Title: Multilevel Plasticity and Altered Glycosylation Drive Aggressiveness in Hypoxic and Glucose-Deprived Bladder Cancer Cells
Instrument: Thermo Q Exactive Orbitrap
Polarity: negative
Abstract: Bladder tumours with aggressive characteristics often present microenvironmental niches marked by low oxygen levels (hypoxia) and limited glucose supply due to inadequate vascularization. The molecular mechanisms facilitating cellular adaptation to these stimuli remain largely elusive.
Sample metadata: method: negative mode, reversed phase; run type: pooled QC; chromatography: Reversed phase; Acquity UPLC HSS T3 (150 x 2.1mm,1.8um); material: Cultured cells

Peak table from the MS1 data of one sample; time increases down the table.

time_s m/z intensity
908 199.049 4.3e4
910 133.015 7.2e4
912 829.582 6.1e4
912 156.991 5.9e4
912 215.010 5.2e4
912 223.865 5.1e4
914 109.015 7.5e4
914 111.946 4.4e4
915 751.535 1.1e5
915 146.960 7.7e4
916 906.620 9.7e4
916 112.988 5.7e4
916 111.002 4.6e4
918 133.015 7.9e4
919 699.500 4.2e5
919 174.002 1.3e5
919 767.521 1.3e5
919 911.568 7.2e4
919 854.594 6.3e4
919 116.936 4.7e4
919 878.595 4.4e4
920 83.024 5.7e5
920 776.548 4.9e5
920 802.564 2.6e5
920 833.522 2.5e5
920 128.996 1.6e5
920 155.021 1.5e5
920 87.008 1.3e5
920 747.520 1.2e5
920 112.014 7.6e4
920 168.002 6.0e4
920 351.253 5.9e4
920 719.491 5.8e4
920 156.991 5.2e4
920 131.071 4.2e4
920 740.500 4.2e4
920 154.965 4.1e4
922 728.535 3.0e5
922 569.456 1.3e5
922 862.557 1.2e5
922 749.536 1.0e5
922 103.003 8.4e4
922 323.222 7.2e4
922 774.540 6.2e4
922 477.704 6.2e4
922 552.465 5.8e4
922 888.565 5.1e4
922 693.474 5.1e4
922 169.087 4.4e4
922 188.021 4.3e4
922 116.924 4.1e4
923 160.868 2.8e5
923 199.805 9.8e4
923 148.025 4.4e4
923 118.008 4.3e4
923 118.023 4.2e4
923 145.086 4.1e4
924 777.551 2.6e5
924 836.541 7.8e4
924 256.237 6.9e4
924 745.507 6.4e4
924 161.058 6.2e4
924 340.213 6.2e4
924 183.004 5.3e4
924 146.017 4.6e4
926 750.532 2.7e5
926 127.025 1.4e5
926 834.526 1.3e5
926 153.868 1.0e5
926 773.537 7.6e4
926 477.327 7.3e4
926 766.515 7.0e4
926 156.991 6.9e4
926 146.022 5.5e4
926 346.873 4.4e4
926 160.841 4.2e4
927 264.969 2.5e5
927 197.808 2.2e5
927 714.511 6.1e4
927 182.975 4.1e4
928 135.031 4.5e5
928 84.008 1.4e5
930 108.019 2.9e5
930 282.063 1.7e5
931 530.868 6.1e5
931 212.835 4.6e5
931 214.833 4.5e5
931 246.806 3.6e5
931 244.807 3.4e5
931 128.959 3.1e5
931 236.044 2.9e5
931 396.892 2.5e5
931 747.569 2.4e5
931 134.047 2.3e5
932 91.938 6.1e5
932 187.839 5.9e5
932 433.871 5.4e5
932 532.812 5.1e5
932 439.889 4.9e5
932 176.843 4.8e5
